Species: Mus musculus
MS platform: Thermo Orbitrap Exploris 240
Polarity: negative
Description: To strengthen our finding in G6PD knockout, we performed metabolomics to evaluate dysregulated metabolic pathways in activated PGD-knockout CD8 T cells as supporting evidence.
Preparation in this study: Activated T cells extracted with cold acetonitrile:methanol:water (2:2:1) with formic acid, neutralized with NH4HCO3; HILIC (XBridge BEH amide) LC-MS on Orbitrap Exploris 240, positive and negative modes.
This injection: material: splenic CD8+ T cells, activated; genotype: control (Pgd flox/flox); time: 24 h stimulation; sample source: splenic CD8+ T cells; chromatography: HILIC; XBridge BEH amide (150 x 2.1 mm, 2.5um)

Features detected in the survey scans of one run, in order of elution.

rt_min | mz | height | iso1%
13.20 | 219.563 | 2.3e5 | 18
13.20 | 301.066 | 2.1e5 | -
13.20 | 440.131 | 1.7e5 | 19
13.20 | 113.036 | 1.6e5 | -
13.20 | 146.065 | 1.2e5 | -
13.20 | 300.081 | 1.1e5 | -
13.20 | 335.003 | 7.6e4 | -
13.20 | 312.937 | 5.6e4 | -
13.20 | 186.038 | 5.0e4 | -
13.20 | 299.097 | 4.4e4 | -
13.20 | 72.009 | 4.4e4 | -
13.20 | 213.049 | 4.3e4 | -
13.20 | 313.113 | 4.1e4 | -
13.20 | 219.976 | 3.9e4 | -
13.20 | 323.048 | 3.6e4 | -
13.23 | 334.019 | 1.1e5 | 9
13.23 | 262.982 | 5.1e4 | -
13.23 | 160.062 | 5.0e4 | -
13.25 | 130.088 | 5.7e5 | 4
13.25 | 88.040 | 4.3e5 | -
13.25 | 287.050 | 4.2e5 | 6
13.25 | 116.072 | 2.3e5 | -
13.25 | 320.004 | 1.2e5 | -
13.25 | 114.020 | 6.8e4 | -
13.25 | 342.968 | 6.2e4 | -
13.25 | 154.012 | 5.0e4 | -
13.25 | 286.066 | 4.9e4 | -
13.25 | 96.970 | 4.5e4 | -
13.25 | 321.999 | 4.2e4 | -
13.25 | 801.834 | 3.6e4 | 85
13.25 | 112.040 | 3.5e4 | -
13.25 | 296.038 | 3.4e4 | -
13.27 | 320.988 | 5.7e5 | 8
13.27 | 125.900 | 2.3e5 | -
13.27 | 292.993 | 1.9e5 | 7
13.27 | 214.033 | 7.6e4 | -
13.27 | 248.969 | 5.7e4 | -
13.27 | 424.048 | 5.1e4 | -
13.27 | 236.953 | 5.0e4 | -
13.27 | 203.067 | 4.8e4 | -
13.30 | 302.534 | 4.5e5 | -
13.30 | 194.906 | 3.9e5 | -
13.30 | 337.035 | 8.4e4 | -
13.30 | 303.035 | 7.3e4 | -
13.30 | 343.068 | 3.6e4 | -
13.32 | 252.915 | 2.9e5 | -
13.32 | 251.980 | 1.9e5 | -
13.32 | 402.027 | 1.6e5 | -
13.32 | 419.054 | 1.6e5 | -
13.32 | 222.135 | 1.2e5 | -
13.32 | 344.004 | 1.1e5 | 12
13.32 | 866.355 | 5.6e4 | 81
13.32 | 110.985 | 5.1e4 | -
13.32 | 213.017 | 3.4e4 | -
13.34 | 216.910 | 7.0e5 | -
13.34 | 285.918 | 5.1e5 | -
13.34 | 196.931 | 3.8e5 | -
13.34 | 195.927 | 3.6e5 | -
13.34 | 196.885 | 2.8e5 | -
13.34 | 98.964 | 2.3e5 | -
13.34 | 287.913 | 2.1e5 | -
13.34 | 202.079 | 1.9e5 | -
13.34 | 254.894 | 1.8e5 | -
13.34 | 314.877 | 1.8e5 | -
13.34 | 97.959 | 1.7e5 | -
13.34 | 383.883 | 1.6e5 | -
13.34 | 176.917 | 1.5e5 | -
13.34 | 251.964 | 1.3e5 | 7
13.34 | 178.963 | 1.1e5 | -
13.34 | 343.903 | 8.8e4 | -
13.34 | 346.054 | 8.3e4 | -
13.34 | 348.813 | 8.1e4 | -
13.34 | 236.884 | 7.7e4 | -
13.34 | 385.879 | 7.7e4 | -
13.34 | 418.954 | 5.9e4 | -
13.34 | 175.937 | 5.4e4 | -
13.34 | 295.894 | 5.3e4 | -
13.34 | 118.942 | 5.2e4 | -
13.34 | 178.951 | 5.1e4 | -
13.34 | 218.905 | 5.1e4 | -
13.34 | 134.895 | 4.6e4 | -
13.34 | 289.068 | 4.5e4 | -
13.34 | 345.899 | 4.3e4 | -
13.34 | 289.910 | 3.3e4 | -
13.36 | 227.693 | 1.1e5 | -
13.36 | 378.974 | 9.1e4 | 12
13.36 | 336.859 | 7.0e4 | -
13.36 | 452.030 | 6.1e4 | -
13.36 | 179.883 | 5.5e4 | -
13.36 | 312.016 | 5.2e4 | -
13.36 | 187.025 | 4.7e4 | -
13.36 | 535.037 | 4.2e4 | -
13.36 | 232.883 | 4.1e4 | -
13.36 | 314.946 | 4.1e4 | -
13.38 | 266.958 | 7.1e5 | -
13.38 | 123.902 | 4.7e5 | -
13.38 | 121.030 | 3.4e5 | -
13.38 | 354.061 | 2.7e5 | -
13.38 | 168.991 | 2.6e5 | -
13.38 | 268.974 | 1.3e5 | -
13.38 | 320.056 | 7.7e4 | -
13.38 | 326.925 | 7.2e4 | -
13.38 | 189.052 | 6.0e4 | -
13.38 | 215.052 | 5.3e4 | -
13.38 | 284.969 | 3.6e4 | -
13.40 | 242.080 | 4.4e5 | 5
13.40 | 171.007 | 3.4e5 | -
13.40 | 268.916 | 2.0e5 | -
13.40 | 174.088 | 1.5e5 | -
13.40 | 389.050 | 1.5e5 | 13
13.40 | 131.083 | 1.2e5 | -
13.40 | 229.998 | 9.3e4 | -
13.40 | 270.926 | 6.2e4 | -
13.40 | 318.096 | 5.9e4 | -
13.40 | 326.980 | 5.7e4 | -
13.40 | 389.132 | 4.6e4 | -
13.40 | 303.013 | 3.5e4 | -
13.43 | 96.969 | 4.0e5 | -
13.43 | 229.012 | 1.4e5 | -
13.43 | 210.029 | 7.2e4 | -
13.43 | 139.040 | 6.0e4 | -
13.43 | 302.029 | 5.6e4 | -
13.43 | 175.025 | 5.3e4 | -
13.43 | 246.968 | 4.1e4 | -
13.45 | 194.906 | 7.1e5 | -
13.45 | 305.959 | 4.3e5 | -
13.45 | 313.045 | 2.9e5 | 6
13.45 | 236.988 | 2.6e5 | -
13.45 | 307.955 | 1.8e5 | -
13.45 | 164.012 | 1.5e5 | -
13.45 | 143.916 | 1.1e5 | -
13.45 | 314.966 | 7.2e4 | -
13.45 | 231.956 | 7.1e4 | -
13.45 | 143.976 | 6.9e4 | -
13.45 | 235.992 | 5.9e4 | -
13.45 | 272.000 | 4.9e4 | -
13.45 | 403.555 | 4.1e4 | -
13.45 | 587.030 | 4.0e4 | -
13.45 | 274.105 | 3.6e4 | -
13.45 | 329.974 | 3.4e4 | -
13.47 | 116.929 | 3.4e5 | -
13.47 | 195.906 | 1.3e5 | 6
13.47 | 287.050 | 1.1e5 | 9
13.47 | 236.953 | 9.8e4 | -
13.47 | 159.078 | 7.0e4 | -
13.47 | 272.883 | 6.4e4 | -
13.47 | 323.029 | 3.5e4 | -
13.47 | 236.023 | 3.4e4 | -
13.50 | 201.026 | 5.1e5 | -
13.50 | 173.045 | 8.4e4 | -
13.50 | 236.015 | 6.8e4 | -
13.50 | 154.012 | 4.4e4 | -
13.53 | 125.900 | 2.4e5 | -
13.53 | 191.056 | 1.1e5 | 7
13.53 | 629.136 | 7.5e4 | -
13.53 | 347.038 | 6.7e4 | 17
13.53 | 195.051 | 4.5e4 | -
13.53 | 290.968 | 4.0e4 | -
13.55 | 662.103 | 5.1e5 | 20
13.55 | 540.054 | 9.9e4 | 15
13.55 | 300.049 | 6.2e4 | -
13.55 | 244.952 | 5.2e4 | -
13.55 | 273.038 | 3.6e4 | -
13.58 | 333.060 | 4.0e5 | -
13.58 | 338.067 | 3.8e5 | 8
13.58 | 184.986 | 2.8e5 | -
13.58 | 99.006 | 2.0e5 | -
13.58 | 172.958 | 1.3e5 | -
13.58 | 247.057 | 1.1e5 | -
13.58 | 239.077 | 9.3e4 | -
13.58 | 229.047 | 6.0e4 | -
13.61 | 96.969 | 5.7e5 | -
13.61 | 128.035 | 4.4e5 | -
13.61 | 337.083 | 3.7e5 | 8
13.61 | 205.035 | 8.5e4 | -
13.61 | 623.725 | 3.8e4 | 53
13.61 | 260.999 | 3.7e4 | -
13.63 | 166.975 | 3.2e5 | -
13.63 | 147.030 | 2.2e5 | 4
13.63 | 294.994 | 2.1e5 | -
13.63 | 112.012 | 1.2e5 | -
13.63 | 251.989 | 6.0e4 | -
13.63 | 120.013 | 5.8e4 | -
13.63 | 337.041 | 5.6e4 | -
13.63 | 293.997 | 5.1e4 | -
13.63 | 354.956 | 4.3e4 | -
13.66 | 87.009 | 3.6e5 | -
13.66 | 161.046 | 2.7e5 | -
13.66 | 445.052 | 2.4e5 | -
13.66 | 191.024 | 1.5e5 | -
13.66 | 282.953 | 1.4e5 | -
13.66 | 88.988 | 1.3e5 | -
13.66 | 379.067 | 1.1e5 | -
13.66 | 579.027 | 1.1e5 | -
13.66 | 154.975 | 1.1e5 | -
13.66 | 377.011 | 8.5e4 | -
13.66 | 264.942 | 8.4e4 | -
13.66 | 359.000 | 7.8e4 | -
13.66 | 191.027 | 6.6e4 | -
13.66 | 284.911 | 6.2e4 | -
13.66 | 266.900 | 5.6e4 | -
13.66 | 261.059 | 5.5e4 | -
13.66 | 196.976 | 4.5e4 | -
13.66 | 268.916 | 3.6e4 | -
13.68 | 314.906 | 2.7e5 | -
13.68 | 194.938 | 2.6e5 | -
13.68 | 289.033 | 2.6e5 | -
13.68 | 412.881 | 1.9e5 | -
13.68 | 282.963 | 1.7e5 | -
13.68 | 512.822 | 1.1e5 | -
13.68 | 225.061 | 1.0e5 | -
13.68 | 610.800 | 9.1e4 | -
13.68 | 174.988 | 8.7e4 | -
13.68 | 285.927 | 8.6e4 | -
13.68 | 264.952 | 7.5e4 | -
13.68 | 266.968 | 6.5e4 | -
13.68 | 523.999 | 5.3e4 | -
13.68 | 387.009 | 5.2e4 | -
13.68 | 287.922 | 4.0e4 | -
13.71 | 390.899 | 4.1e5 | -
13.71 | 216.928 | 3.4e5 | -
13.71 | 202.079 | 2.4e5 | 11
13.71 | 578.978 | 2.3e5 | 12
13.71 | 541.021 | 1.7e5 | 18
13.71 | 198.918 | 1.7e5 | -
13.71 | 523.057 | 1.5e5 | 16
13.71 | 227.690 | 1.2e5 | -
13.71 | 306.961 | 1.1e5 | -
13.71 | 158.925 | 1.1e5 | -
13.71 | 488.877 | 1.1e5 | -
13.71 | 485.994 | 8.9e4 | 24
13.71 | 484.992 | 8.9e4 | -
13.71 | 288.997 | 8.1e4 | -
13.71 | 361.451 | 7.2e4 | -
13.71 | 344.915 | 6.7e4 | -
13.71 | 294.928 | 5.8e4 | -
13.71 | 246.939 | 5.7e4 | -
13.71 | 403.554 | 5.6e4 | -
13.71 | 308.956 | 3.6e4 | -
13.73 | 312.464 | 7.2e5 | -
13.73 | 587.979 | 7.1e5 | 23
13.73 | 611.145 | 6.4e5 | 19
13.73 | 625.935 | 3.2e5 | 16
13.73 | 293.486 | 3.2e5 | 21
13.73 | 334.026 | 3.1e5 | 26
13.73 | 281.979 | 2.6e5 | -
13.73 | 305.069 | 2.2e5 | 19
13.73 | 264.474 | 2.0e5 | -
13.73 | 275.018 | 1.7e5 | -
13.73 | 765.042 | 1.7e5 | 33
13.73 | 516.973 | 1.6e5 | 31
13.73 | 312.965 | 1.3e5 | -
13.73 | 701.943 | 1.3e5 | 12
13.73 | 742.069 | 1.2e5 | -
13.73 | 586.527 | 1.0e5 | 45
13.73 | 252.490 | 9.9e4 | -
13.73 | 178.940 | 8.6e4 | -
13.73 | 178.884 | 8.0e4 | -
13.73 | 254.959 | 8.0e4 | -
13.73 | 709.122 | 7.9e4 | -
13.73 | 313.462 | 7.6e4 | -
13.73 | 238.981 | 7.2e4 | -
13.73 | 527.958 | 6.7e4 | -
13.73 | 379.954 | 6.6e4 | -
13.73 | 723.911 | 6.6e4 | -
13.73 | 493.494 | 6.1e4 | -
13.73 | 676.955 | 5.9e4 | -
13.73 | 311.469 | 5.5e4 | -
13.73 | 276.937 | 4.0e4 | -
13.73 | 294.484 | 3.9e4 | -
13.75 | 333.029 | 7.1e5 | -
13.75 | 174.947 | 5.5e5 | -
13.75 | 356.998 | 3.4e5 | 7
13.75 | 217.003 | 3.2e5 | 6
13.75 | 333.531 | 1.2e5 | -
13.75 | 671.057 | 1.1e5 | -
13.75 | 672.059 | 1.1e5 | 35
13.75 | 527.970 | 9.1e4 | -
13.75 | 319.044 | 7.2e4 | -
13.75 | 454.975 | 6.9e4 | -
13.75 | 335.024 | 5.4e4 | -
13.75 | 74.119 | 5.0e4 | -
13.75 | 198.893 | 4.7e4 | -
13.77 | 168.043 | 5.6e5 | 4
13.77 | 300.950 | 3.8e5 | -
13.77 | 580.939 | 2.7e5 | 13
13.77 | 197.895 | 2.0e5 | 14
13.77 | 281.972 | 1.8e5 | -
13.77 | 266.020 | 1.4e5 | -
13.77 | 174.992 | 8.9e4 | -
13.77 | 436.965 | 8.8e4 | -
13.77 | 252.960 | 8.7e4 | -
13.77 | 505.459 | 7.6e4 | 57
13.77 | 227.693 | 6.8e4 | -
13.77 | 602.908 | 6.8e4 | -
13.77 | 301.451 | 6.7e4 | -
13.77 | 240.977 | 6.3e4 | -
13.77 | 336.994 | 6.2e4 | -
13.77 | 439.085 | 5.5e4 | -
13.77 | 338.005 | 4.5e4 | -
13.77 | 534.942 | 4.0e4 | -
13.77 | 236.948 | 3.5e4 | -
13.79 | 251.962 | 7.2e5 | 16
13.79 | 94.981 | 6.9e5 | -
13.79 | 564.952 | 2.9e5 | 20
13.79 | 184.038 | 7.4e4 | -
13.79 | 368.998 | 6.9e4 | -
13.79 | 504.943 | 5.9e4 | -
13.79 | 289.115 | 5.7e4 | -
13.79 | 341.107 | 5.2e4 | -
13.79 | 678.916 | 4.1e4 | -
13.79 | 401.129 | 3.9e4 | -
13.82 | 402.010 | 2.6e5 | 10
13.82 | 281.480 | 2.5e5 | -
13.82 | 96.972 | 1.4e5 | -
13.82 | 251.470 | 1.1e5 | -
13.82 | 300.458 | 1.1e5 | -
13.82 | 579.954 | 8.1e4 | -
13.82 | 414.845 | 6.4e4 | -
13.82 | 282.479 | 4.1e4 | -
13.82 | 563.968 | 4.1e4 | -
13.84 | 225.099 | 3.8e5 | 7
13.84 | 154.028 | 2.8e5 | -
13.84 | 252.004 | 1.1e5 | -
13.87 | 521.983 | 3.5e5 | 9
13.87 | 442.016 | 1.9e5 | -
13.87 | 271.473 | 1.7e5 | -
13.87 | 237.989 | 1.4e5 | -
13.87 | 352.889 | 3.6e4 | -
13.90 | 334.880 | 3.1e5 | -
13.90 | 125.900 | 2.3e5 | -
13.90 | 236.903 | 7.3e4 | -
13.90 | 301.483 | 5.8e4 | -
13.92 | 314.880 | 2.1e5 | -
13.92 | 278.950 | 1.1e5 | -
13.92 | 274.872 | 8.9e4 | 16
13.92 | 394.845 | 7.6e4 | -
13.92 | 356.860 | 3.8e4 | -
13.92 | 336.888 | 3.4e4 | -
13.95 | 128.035 | 4.7e5 | -
13.99 | 114.056 | 1.3e5 | -
13.99 | 475.989 | 5.1e4 | -
13.99 | 182.034 | 3.6e4 | -
14.02 | 174.947 | 6.5e5 | -
14.02 | 244.059 | 4.0e5 | 6
14.02 | 155.002 | 3.8e5 | -
14.02 | 121.030 | 3.7e5 | -
14.02 | 378.011 | 1.4e5 | 5
14.02 | 425.145 | 1.3e5 | 14
14.02 | 463.101 | 8.0e4 | 9
14.02 | 182.059 | 6.1e4 | -
14.02 | 278.047 | 5.9e4 | -
14.02 | 399.993 | 4.1e4 | -
14.04 | 123.902 | 4.9e5 | -
14.04 | 112.986 | 2.8e5 | -
14.04 | 228.064 | 1.5e5 | -
14.04 | 122.985 | 4.9e4 | -
14.04 | 227.691 | 4.7e4 | -
14.04 | 362.037 | 4.4e4 | -
14.04 | 561.079 | 3.7e4 | -
14.06 | 294.994 | 1.3e5 | 6
14.08 | 346.985 | 8.0e4 | 10
14.08 | 271.116 | 5.8e4 | -
14.13 | 125.900 | 3.4e5 | -
14.13 | 313.138 | 3.4e4 | -
14.15 | 119.017 | 2.5e5 | -
14.15 | 143.916 | 4.1e4 | -
14.17 | 96.961 | 2.0e5 | -
14.17 | 247.843 | 8.8e4 | -
14.17 | 132.868 | 6.6e4 | -
14.17 | 214.833 | 4.6e4 | -
14.17 | 174.938 | 4.3e4 | -
14.17 | 175.946 | 4.0e4 | -
14.17 | 223.798 | 3.8e4 | -
14.20 | 176.936 | 4.1e5 | -
14.20 | 172.958 | 2.0e5 | -
14.20 | 198.983 | 1.2e5 | -
14.20 | 245.845 | 8.1e4 | -
14.20 | 338.915 | 3.5e4 | -
14.20 | 296.870 | 3.4e4 | -
14.22 | 111.009 | 6.1e5 | -
14.22 | 314.881 | 2.7e5 | -
14.22 | 274.872 | 9.4e4 | -
14.22 | 314.906 | 8.2e4 | -
14.22 | 372.969 | 5.3e4 | -
14.22 | 212.835 | 4.5e4 | -
14.22 | 236.879 | 4.1e4 | -
14.25 | 334.880 | 8.7e4 | -
14.25 | 258.950 | 7.8e4 | -
14.25 | 374.846 | 4.1e4 | 15
14.28 | 234.914 | 3.0e5 | -
14.28 | 276.895 | 5.5e4 | -
14.28 | 356.860 | 4.5e4 | -
14.31 | 252.925 | 3.8e5 | -
14.31 | 312.891 | 1.8e5 | -
14.31 | 330.902 | 1.0e5 | 13
14.33 | 194.906 | 5.0e5 | -
14.33 | 272.883 | 7.6e4 | -
14.33 | 195.906 | 6.7e4 | 10
14.33 | 236.988 | 4.8e4 | -
